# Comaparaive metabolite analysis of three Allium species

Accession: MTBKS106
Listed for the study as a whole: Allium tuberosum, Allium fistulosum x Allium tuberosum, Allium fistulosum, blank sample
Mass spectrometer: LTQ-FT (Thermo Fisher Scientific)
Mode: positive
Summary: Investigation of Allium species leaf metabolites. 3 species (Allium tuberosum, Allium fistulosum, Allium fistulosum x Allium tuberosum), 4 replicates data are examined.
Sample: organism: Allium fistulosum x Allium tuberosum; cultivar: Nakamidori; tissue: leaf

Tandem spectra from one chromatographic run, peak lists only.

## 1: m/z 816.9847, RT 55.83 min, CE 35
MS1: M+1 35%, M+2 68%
242.124;7
243.957;5
343.921;8
345.953;21
348.080;9
437.975;32
439.194;19
440.036;100
441.121;22
442.018;46
456.801;4
458.791;3
459.725;3
532.040;4
534.009;12
535.034;3
536.039;7
619.199;6

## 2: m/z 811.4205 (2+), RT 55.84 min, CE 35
666.096;12
679.878;30
680.580;26
722.694;10
727.577;3
736.565;100
737.520;21
788.117;16
789.063;5
793.219;6
801.897;4
994.439;4
1065.398;8
1066.484;4
1164.508;16
1165.489;11
1221.669;7
1222.618;4

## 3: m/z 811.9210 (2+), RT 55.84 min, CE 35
665.805;4
666.549;12
680.262;43
681.009;22
723.042;17
728.466;6
736.813;100
737.517;42
788.714;23
793.649;11
794.610;6
802.191;7
1065.593;6
1066.664;6
1164.620;8
1165.573;21
1166.622;7
1222.576;8

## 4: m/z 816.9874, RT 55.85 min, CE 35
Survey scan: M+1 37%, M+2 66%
242.163;9
244.091;4
343.951;8
346.053;12
347.921;6
437.994;25
439.086;16
439.969;100
440.987;19
441.936;49
442.920;4
531.950;5
533.991;12
535.159;5
536.081;8
619.142;6
621.028;4

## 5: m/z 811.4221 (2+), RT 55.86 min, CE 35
666.045;21
680.072;76
680.994;18
722.645;24
727.623;7
736.333;75
736.988;100
737.913;9
788.077;30
788.976;9
793.316;11
794.114;9
801.700;10
1065.480;9
1164.580;26
1165.619;16
1221.556;9
1222.635;10

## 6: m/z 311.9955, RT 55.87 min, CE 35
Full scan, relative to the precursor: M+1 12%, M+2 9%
177.067;4
178.995;3
204.028;17
205.921;11
209.086;3
210.093;4
211.191;7
246.006;53
247.020;14
248.037;30
269.993;49
282.893;3
284.028;100

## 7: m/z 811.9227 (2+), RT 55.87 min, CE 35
666.269;14
667.065;6
680.013;19
680.617;48
681.496;7
722.801;10
723.432;6
736.841;100
737.499;47
788.519;24
794.023;10
802.199;15
1065.606;7
1066.508;7
1164.570;8
1165.547;20
1166.572;8
1222.578;8

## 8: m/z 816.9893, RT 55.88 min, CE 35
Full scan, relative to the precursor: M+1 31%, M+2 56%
242.044;6
243.996;5
344.083;8
346.004;16
348.021;7
437.901;27
439.025;15
439.949;100
441.044;19
442.079;43
459.037;4
532.051;4
533.980;11
534.980;5
536.091;6
619.082;4

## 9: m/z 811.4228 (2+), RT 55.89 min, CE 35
666.058;17
680.079;76
680.951;17
722.695;17
727.757;6
736.311;68
737.063;100
737.959;7
788.173;24
789.121;8
793.616;9
801.659;10
1065.519;10
1066.482;8
1164.568;22
1165.580;19
1221.536;10
1222.549;9

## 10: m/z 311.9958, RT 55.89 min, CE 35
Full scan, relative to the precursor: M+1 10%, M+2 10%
176.981;7
178.981;3
204.087;18
205.969;8
209.172;4
210.097;5
211.079;9
246.035;61
247.032;14
248.047;34
249.128;5
269.943;56
283.263;11
284.033;100

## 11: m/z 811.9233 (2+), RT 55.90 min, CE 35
666.227;13
680.280;48
681.002;16
722.876;12
723.641;5
728.081;5
736.800;100
737.543;39
788.452;15
789.112;9
793.760;8
802.536;6
1065.448;4
1066.511;8
1164.714;12
1165.566;19
1166.604;6
1222.614;6

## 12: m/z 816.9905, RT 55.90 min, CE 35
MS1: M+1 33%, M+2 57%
242.076;8
244.128;5
344.027;9
345.992;17
347.946;7
437.949;34
438.965;13
439.974;100
441.044;22
442.084;46
443.062;3
457.466;8
531.999;4
533.995;10
534.988;4
536.023;6
619.142;5
621.016;4

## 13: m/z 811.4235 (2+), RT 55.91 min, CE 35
666.002;21
680.093;85
681.068;11
722.624;22
727.680;9
736.302;97
737.021;100
788.147;26
789.007;7
793.516;11
801.713;9
994.465;7
1065.550;14
1066.528;7
1164.558;28
1165.514;21
1221.554;11
1222.581;7

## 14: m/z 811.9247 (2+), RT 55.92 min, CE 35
666.153;7
666.999;5
680.236;35
681.009;15
722.831;10
723.578;4
736.976;100
738.063;6
788.564;17
793.610;6
794.516;4
802.174;7
1066.547;5
1164.678;5
1165.587;12
1166.566;5
1221.747;3
1222.532;3

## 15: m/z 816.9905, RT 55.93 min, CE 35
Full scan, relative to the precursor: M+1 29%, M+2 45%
242.008;8
244.150;5
343.901;7
345.904;19
347.961;7
437.932;30
439.004;12
439.978;100
441.019;20
441.981;50
455.554;3
457.550;8
531.924;4
534.017;14
535.041;5
535.991;7
619.115;7
620.059;3

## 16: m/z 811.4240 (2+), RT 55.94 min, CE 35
665.796;8
666.492;9
680.090;48
681.038;10
722.604;10
736.577;100
737.495;20
788.157;17
793.145;6
794.102;5
801.764;5
994.394;5
1065.462;7
1066.441;4
1164.573;18
1165.566;12
1221.553;6
1222.718;5

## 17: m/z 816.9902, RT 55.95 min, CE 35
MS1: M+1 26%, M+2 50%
241.967;9
243.980;6
343.770;8
346.035;24
347.061;4
347.995;7
437.889;36
439.020;19
439.982;100
440.979;25
442.017;50
455.399;5
457.504;7
532.082;4
533.946;12
534.992;5
535.952;7
619.031;4

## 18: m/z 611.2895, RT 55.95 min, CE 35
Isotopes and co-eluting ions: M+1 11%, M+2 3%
195.105;14
196.215;6
236.145;6
365.227;5
366.258;12
368.183;5
369.262;8
397.271;40
398.275;85
399.237;18
436.136;6
437.151;14
448.162;41
449.233;100
450.260;26
578.260;31
579.343;10
593.341;4

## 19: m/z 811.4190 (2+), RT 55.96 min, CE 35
666.193;14
679.857;23
680.488;44
722.623;16
723.504;9
728.148;7
736.347;52
736.999;100
737.980;9
788.100;25
789.128;10
793.691;10
801.637;6
1065.481;10
1066.423;7
1164.531;15
1165.472;13
1221.724;8

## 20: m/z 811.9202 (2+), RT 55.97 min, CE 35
308.214;4
666.254;13
667.016;5
680.263;48
681.065;22
723.027;18
728.570;5
736.779;100
737.525;36
788.571;23
794.097;10
802.283;12
995.431;5
1066.429;8
1164.590;9
1165.557;19
1166.604;9
1222.624;8

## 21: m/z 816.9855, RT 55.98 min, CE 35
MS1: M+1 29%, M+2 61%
242.114;5
244.024;6
344.058;8
346.015;16
347.981;7
437.941;31
439.134;17
439.990;100
441.022;22
441.983;55
442.930;3
457.494;4
532.016;4
534.024;13
534.919;4
536.020;8
619.104;6
621.129;4

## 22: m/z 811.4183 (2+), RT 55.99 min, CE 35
666.117;20
680.067;89
680.915;17
722.626;25
728.111;7
736.301;100
736.912;84
737.644;26
788.144;31
793.606;14
801.708;14
994.480;8
1065.474;14
1164.525;29
1165.520;18
1166.499;7
1221.536;9
1222.677;8

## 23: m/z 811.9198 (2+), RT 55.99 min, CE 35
666.217;8
666.928;6
680.277;33
681.058;22
722.801;8
723.743;7
728.105;5
736.967;100
738.045;12
788.628;18
793.740;7
802.216;6
995.577;4
1066.544;6
1164.502;5
1165.548;16
1166.561;6
1222.689;5

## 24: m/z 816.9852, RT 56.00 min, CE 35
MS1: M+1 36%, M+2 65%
242.131;7
244.111;3
343.995;8
345.865;19
347.058;3
348.002;5
438.019;26
439.014;12
439.954;100
441.032;21
441.959;42
532.061;4
533.995;14
534.992;4
535.970;8
619.145;5
621.159;3
722.994;4

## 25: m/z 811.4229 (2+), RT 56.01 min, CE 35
666.138;9
680.101;48
681.034;13
722.590;7
723.549;4
727.864;8
736.688;100
737.587;24
788.107;17
789.080;6
793.496;7
801.689;6
1065.445;5
1066.519;6
1164.496;14
1165.539;12
1221.513;6
1222.557;4

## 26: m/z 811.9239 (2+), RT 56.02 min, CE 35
666.204;13
666.961;6
680.284;41
681.162;12
722.884;10
723.654;5
736.964;100
738.054;11
788.334;12
789.113;8
793.583;7
802.472;6
995.541;4
1066.497;6
1164.555;6
1165.583;15
1166.606;5
1222.658;6

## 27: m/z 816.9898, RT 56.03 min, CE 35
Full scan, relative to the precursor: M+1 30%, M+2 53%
241.977;9
244.070;5
343.959;7
345.917;18
347.050;4
348.017;8
437.986;34
439.271;21
440.009;100
441.118;24
442.027;51
442.992;3
531.893;3
533.951;17
534.974;4
536.032;9
619.151;6
722.828;3

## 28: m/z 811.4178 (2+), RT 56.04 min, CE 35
665.841;9
666.556;6
680.083;51
681.004;9
722.623;14
727.624;4
736.572;100
737.516;19
787.894;12
788.691;11
793.213;9
794.045;4
801.722;8
1065.456;8
1164.530;18
1165.532;10
1221.571;6
1222.565;5

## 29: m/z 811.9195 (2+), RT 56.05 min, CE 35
666.258;6
666.870;4
680.458;42
681.521;6
722.854;9
723.713;6
736.960;100
737.994;10
788.568;17
793.783;7
802.165;6
1066.460;5
1164.494;8
1165.568;15
1166.669;7
1222.662;5

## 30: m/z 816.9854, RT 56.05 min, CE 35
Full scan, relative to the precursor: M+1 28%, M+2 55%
242.052;6
244.117;4
344.048;8
346.024;20
348.038;6
437.918;28
439.031;16
439.944;100
441.049;23
441.976;48
456.782;4
457.670;7
533.959;14
535.151;4
536.054;8
619.072;5
621.198;4
722.866;4

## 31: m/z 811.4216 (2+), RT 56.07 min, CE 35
665.793;6
666.499;7
680.089;49
681.000;10
722.398;8
723.121;8
727.727;5
736.589;100
737.549;15
788.070;17
789.032;5
793.205;8
801.733;7
1065.487;8
1164.576;16
1165.561;9
1221.573;7
1222.554;5

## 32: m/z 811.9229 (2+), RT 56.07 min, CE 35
665.740;4
666.495;14
680.317;47
681.089;15
723.026;16
736.770;100
737.504;41
788.546;22
793.329;4
794.138;6
802.223;9
995.497;3
1065.447;4
1066.479;7
1164.596;8
1165.571;19
1166.673;7
1222.667;5

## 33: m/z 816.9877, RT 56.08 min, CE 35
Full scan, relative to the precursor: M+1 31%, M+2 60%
242.028;9
243.950;7
343.995;6
346.015;16
348.003;6
437.942;29
439.059;14
439.946;100
440.997;19
442.034;50
443.054;4
457.551;6
532.065;4
533.925;17
535.151;4
535.933;4
619.130;6
621.120;4

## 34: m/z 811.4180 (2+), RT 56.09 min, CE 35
665.843;8
666.553;7
679.842;27
680.572;28
722.366;6
723.059;6
727.784;4
736.568;100
737.491;18
787.865;12
788.590;10
793.483;9
801.766;6
1065.475;7
1066.594;4
1164.486;16
1165.621;11
1221.585;7

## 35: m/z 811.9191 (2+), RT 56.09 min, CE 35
665.976;5
666.644;12
680.266;51
680.934;17
722.811;14
723.629;6
736.803;100
737.513;37
788.407;19
789.114;11
793.740;10
802.258;11
1065.520;6
1066.504;7
1164.458;9
1165.552;17
1166.597;6
1222.567;8

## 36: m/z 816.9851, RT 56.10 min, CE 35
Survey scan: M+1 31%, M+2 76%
242.153;7
244.115;4
344.005;11
346.043;20
347.239;5
348.119;4
438.061;28
439.066;16
439.981;100
440.919;27
441.946;49
442.962;5
455.841;4
457.356;9
458.311;6
533.831;20
535.916;6
619.153;5

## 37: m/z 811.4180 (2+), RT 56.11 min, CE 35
666.128;12
680.083;48
681.004;11
722.467;8
723.157;7
727.744;4
736.567;100
737.514;21
787.859;10
788.599;11
793.186;9
794.021;5
801.732;9
1065.421;6
1164.515;20
1165.515;11
1221.561;7
1222.540;4

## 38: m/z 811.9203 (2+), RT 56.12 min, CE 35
666.184;18
667.067;8
680.243;48
680.859;25
722.835;12
723.622;8
728.085;7
736.749;100
737.668;52
788.594;20
789.450;6
793.631;9
794.484;6
802.229;13
1066.530;7
1164.561;9
1165.545;22
1166.560;9

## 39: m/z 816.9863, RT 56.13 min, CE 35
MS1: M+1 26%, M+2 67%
242.088;7
244.101;4
344.029;10
346.022;16
347.897;6
437.962;31
439.089;19
439.982;100
440.961;25
441.944;53
442.948;3
531.935;4
533.036;5
534.006;16
535.090;4
536.090;6
619.100;7
621.173;3

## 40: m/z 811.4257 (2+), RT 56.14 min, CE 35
665.922;9
666.594;6
680.126;48
681.011;8
722.594;13
736.600;100
737.499;19
788.123;17
789.044;6
793.220;8
794.050;4
801.742;6
1065.478;7
1164.508;16
1165.527;10
1166.506;4
1221.582;6
1222.605;5

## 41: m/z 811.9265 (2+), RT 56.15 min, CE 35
666.207;9
666.998;6
679.915;8
680.534;38
681.452;5
722.785;7
723.524;5
728.196;3
736.984;100
737.959;10
788.640;17
793.654;8
802.250;7
1066.513;5
1164.568;6
1165.525;12
1166.609;6
1222.557;5

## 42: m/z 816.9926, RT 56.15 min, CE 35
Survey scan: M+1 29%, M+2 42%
242.089;6
243.981;4
343.932;8
345.018;4
345.971;19
348.055;5
437.950;30
439.009;16
440.001;100
440.994;21
441.995;47
457.546;5
532.027;4
534.003;13
534.879;5
535.957;6
619.100;6

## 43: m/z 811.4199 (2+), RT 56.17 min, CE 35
666.127;12
680.125;50
681.068;8
722.414;7
723.151;8
727.699;4
736.619;100
737.502;13
788.088;18
793.247;6
794.064;4
994.429;4
1065.458;7
1066.505;4
1164.549;16
1165.544;10
1221.604;6
1222.608;4

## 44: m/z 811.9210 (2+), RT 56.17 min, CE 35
666.494;11
680.295;45
681.086;14
722.865;12
723.611;4
728.602;4
736.847;100
737.562;29
788.567;19
793.376;4
794.046;9
802.203;8
1065.500;4
1066.519;9
1164.542;8
1165.550;16
1166.529;5
1222.587;7

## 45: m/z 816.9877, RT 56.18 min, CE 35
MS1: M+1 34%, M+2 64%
242.068;8
244.151;4
341.929;3
344.008;9
345.977;17
347.972;6
437.976;28
439.054;13
440.014;100
441.051;23
442.010;48
456.893;6
457.682;5
458.868;4
533.992;11
535.011;6
535.950;6
619.093;6

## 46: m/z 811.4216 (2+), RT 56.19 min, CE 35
665.835;8
666.452;9
680.076;48
681.056;9
722.629;13
727.763;5
736.609;100
737.488;21
788.088;17
789.053;4
793.215;7
801.724;6
994.430;4
1065.447;7
1164.555;15
1165.551;11
1221.583;6
1222.660;5

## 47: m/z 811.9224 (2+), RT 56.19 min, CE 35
666.308;13
680.034;20
680.667;53
722.891;12
723.578;6
728.085;7
736.798;100
737.538;36
788.517;25
793.460;5
794.081;8
802.516;6
1065.472;5
1066.494;7
1164.689;9
1165.556;18
1166.602;8
1222.564;8

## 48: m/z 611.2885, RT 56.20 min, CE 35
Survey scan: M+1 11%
195.082;12
196.150;6
236.082;6
365.252;5
366.259;11
369.165;10
397.249;38
398.238;94
399.168;13
436.266;8
437.189;12
448.254;37
449.229;100
450.206;20
578.219;31
579.296;8
592.362;4
593.237;5

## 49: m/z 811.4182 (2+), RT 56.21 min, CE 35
665.856;8
666.553;6
680.073;45
680.988;11
722.656;11
727.597;4
736.579;100
737.588;14
788.107;18
789.017;5
793.201;8
794.186;4
801.671;6
1065.551;7
1164.568;15
1165.592;9
1221.540;7
1222.671;5

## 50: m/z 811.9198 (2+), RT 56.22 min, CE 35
666.270;10
667.030;5
679.938;10
680.570;47
681.460;5
722.828;12
728.117;5
736.866;100
737.592;34
788.551;20
793.646;8
802.205;11
1065.523;4
1066.520;8
1164.582;8
1165.532;18
1166.571;5
1222.591;9

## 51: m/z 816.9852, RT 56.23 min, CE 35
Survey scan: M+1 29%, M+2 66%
242.143;8
244.128;5
343.973;7
345.979;17
348.064;8
438.016;29
439.197;20
440.025;100
441.054;20
442.070;52
457.483;9
458.946;4
532.083;3
533.840;13
535.050;6
536.058;7
619.039;7
621.207;4

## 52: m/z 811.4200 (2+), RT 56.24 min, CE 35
665.790;8
666.554;8
680.098;51
681.006;11
722.321;7
723.117;9
736.590;100
737.544;18
788.097;24
789.053;7
793.230;7
801.776;6
994.485;4
1065.495;7
1164.560;18
1165.586;11
1221.566;7
1222.690;5

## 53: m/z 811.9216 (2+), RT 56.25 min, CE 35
666.416;10
667.104;6
680.247;47
681.050;18
722.853;11
723.639;6
736.800;100
737.507;39
788.555;24
793.592;10
794.503;3
802.206;8
1065.630;4
1066.561;7
1164.466;8
1165.511;18
1166.584;6
1222.639;6

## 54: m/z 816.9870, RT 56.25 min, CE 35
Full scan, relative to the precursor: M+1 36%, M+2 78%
242.089;9
244.104;4
343.912;7
345.285;4
345.995;16
347.228;4
348.026;7
437.931;30
439.017;19
439.970;100
440.973;27
442.009;52
531.952;3
534.038;10
535.013;4
535.986;11
619.086;5
722.922;4

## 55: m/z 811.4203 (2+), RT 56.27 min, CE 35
666.127;22
680.091;75
681.083;11
722.346;12
723.146;16
727.699;10
736.346;100
737.054;93
787.818;19
788.603;18
793.094;11
801.803;8
1065.409;10
1164.508;25
1165.555;15
1166.631;7
1221.555;9
1222.508;7

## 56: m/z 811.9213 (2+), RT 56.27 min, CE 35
666.208;12
679.832;10
680.535;49
681.434;6
722.842;10
723.607;7
728.169;7
736.852;100
737.575;32
788.375;18
788.997;6
793.712;10
802.133;10
1066.507;9
1164.531;8
1165.545;17
1166.514;6
1222.632;8

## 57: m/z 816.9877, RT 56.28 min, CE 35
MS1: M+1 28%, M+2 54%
242.108;8
244.056;5
343.880;10
345.974;12
348.060;6
437.922;24
438.925;9
439.986;100
441.004;23
442.079;46
443.051;4
455.409;3
531.994;5
533.958;18
535.919;4
619.118;6

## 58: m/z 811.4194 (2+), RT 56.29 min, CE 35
665.821;8
666.517;8
680.104;54
681.019;10
722.660;11
727.751;4
736.572;100
737.449;18
788.111;20
789.076;4
793.617;8
801.740;5
994.488;4
1065.502;8
1066.561;4
1164.522;18
1165.526;10
1221.521;7

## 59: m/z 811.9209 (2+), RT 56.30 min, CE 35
666.602;10
680.262;35
680.938;14
722.845;10
723.459;5
736.992;100
738.144;9
788.341;9
789.122;9
793.750;8
794.599;5
802.226;9
1065.511;4
1066.555;6
1164.535;6
1165.559;13
1166.598;7
1222.594;5

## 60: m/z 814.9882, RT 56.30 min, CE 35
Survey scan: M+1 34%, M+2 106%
242.136;9
344.017;14
346.032;18
437.892;87
438.911;20
439.934;100
441.090;4
457.409;10
531.935;8
532.959;4
534.036;15
617.045;5
619.095;7
720.936;6

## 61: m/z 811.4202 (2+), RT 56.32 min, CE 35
665.999;17
679.817;35
680.520;48
722.618;24
727.742;7
736.301;92
737.051;100
788.087;25
789.005;7
793.195;8
794.015;7
801.680;9
1065.460;13
1066.453;6
1164.510;24
1165.538;17
1221.578;9
1222.599;6

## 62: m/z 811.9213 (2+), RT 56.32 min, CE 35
666.272;10
666.949;5
680.251;43
681.036;17
723.090;16
728.600;4
736.837;100
737.572;32
788.603;22
794.042;8
802.198;8
995.529;4
1065.551;4
1066.513;8
1164.667;9
1165.582;16
1166.596;5
1222.601;7

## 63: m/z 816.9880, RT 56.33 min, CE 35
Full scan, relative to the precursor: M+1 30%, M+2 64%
242.060;7
244.168;5
344.035;9
345.928;15
348.041;5
437.990;27
439.004;14
440.006;100
441.032;26
441.958;46
457.726;5
532.152;6
533.903;16
535.977;7
619.149;5
621.214;5

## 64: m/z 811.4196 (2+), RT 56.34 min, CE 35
666.055;16
680.082;75
681.038;17
722.637;24
727.645;7
736.374;100
737.054;88
788.171;27
788.876;6
793.624;15
801.766;13
1065.572;10
1066.569;6
1164.629;26
1165.580;15
1166.552;8
1221.567;12
1222.583;8

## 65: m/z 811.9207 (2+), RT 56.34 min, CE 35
665.944;6
666.584;11
680.248;46
681.053;19
722.922;13
728.161;7
736.782;100
737.517;39
788.383;19
789.101;9
794.071;10
802.176;9
1065.505;4
1066.529;8
1164.476;7
1165.520;19
1166.590;7
1222.654;7

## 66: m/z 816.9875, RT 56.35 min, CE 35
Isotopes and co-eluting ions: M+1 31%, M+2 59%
242.124;6
244.035;5
343.913;10
345.144;4
346.078;20
348.108;11
437.928;43
439.201;28
440.018;100
441.105;28
442.013;59
457.535;6
532.004;5
533.962;16
534.915;6
535.996;9
619.161;7
620.287;4

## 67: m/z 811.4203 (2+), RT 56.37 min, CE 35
666.056;22
679.831;47
680.523;54
722.912;31
727.834;8
736.319;100
737.011;99
738.000;9
787.945;18
788.843;24
793.243;19
801.673;16
994.406;9
1065.505;15
1164.560;27
1165.541;16
1221.575;11
1222.634;9

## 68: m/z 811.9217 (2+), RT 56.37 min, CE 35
666.479;9
680.236;35
681.026;15
722.815;10
728.160;6
736.988;100
738.051;7
788.376;11
789.098;10
793.568;4
794.454;5
802.200;6
1066.545;7
1164.620;5
1165.551;14
1166.630;6
1222.539;6
1223.515;4

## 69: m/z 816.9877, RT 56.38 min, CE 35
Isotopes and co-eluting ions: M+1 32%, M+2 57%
242.086;7
244.104;7
343.855;8
346.022;21
348.078;6
437.941;32
439.149;21
439.986;100
441.039;29
441.999;48
442.931;4
455.489;4
457.478;7
532.117;6
534.005;16
535.055;5
535.942;9
619.023;5

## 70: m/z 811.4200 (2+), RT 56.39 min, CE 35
665.838;9
666.575;9
680.103;52
680.924;9
722.652;13
727.765;5
736.591;100
737.469;19
788.135;20
789.096;5
793.107;6
794.062;5
802.176;6
994.511;4
1065.474;8
1164.551;17
1165.538;11
1221.595;7

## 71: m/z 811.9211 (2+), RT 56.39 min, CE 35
666.222;7
666.992;5
680.240;38
680.916;15
681.557;5
722.811;8
723.576;4
736.989;100
738.004;11
788.348;10
789.096;8
793.602;8
802.618;5
1066.664;5
1164.548;7
1165.595;16
1166.608;6
1222.553;6

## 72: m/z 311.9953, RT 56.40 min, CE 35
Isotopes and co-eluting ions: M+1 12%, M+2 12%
176.951;7
179.109;3
204.027;22
206.043;8
209.142;4
210.092;6
211.193;7
245.257;8
246.046;53
247.091;16
248.104;26
249.060;4
269.155;7
270.049;45
283.008;17
283.955;100

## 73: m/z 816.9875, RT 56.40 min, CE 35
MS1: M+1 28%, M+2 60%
242.037;7
244.095;5
344.037;8
345.992;15
346.950;4
348.084;7
437.952;23
439.150;14
440.014;100
441.145;24
442.005;49
455.519;4
457.216;6
457.986;3
534.082;11
535.932;7
619.075;10
621.215;5

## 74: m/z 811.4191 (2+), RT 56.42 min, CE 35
666.064;13
679.799;23
680.441;25
681.301;4
722.591;12
727.826;6
736.592;100
737.521;19
788.073;17
788.912;5
793.297;5
794.126;6
801.594;5
1065.446;8
1066.496;4
1164.497;14
1165.503;10
1221.540;7
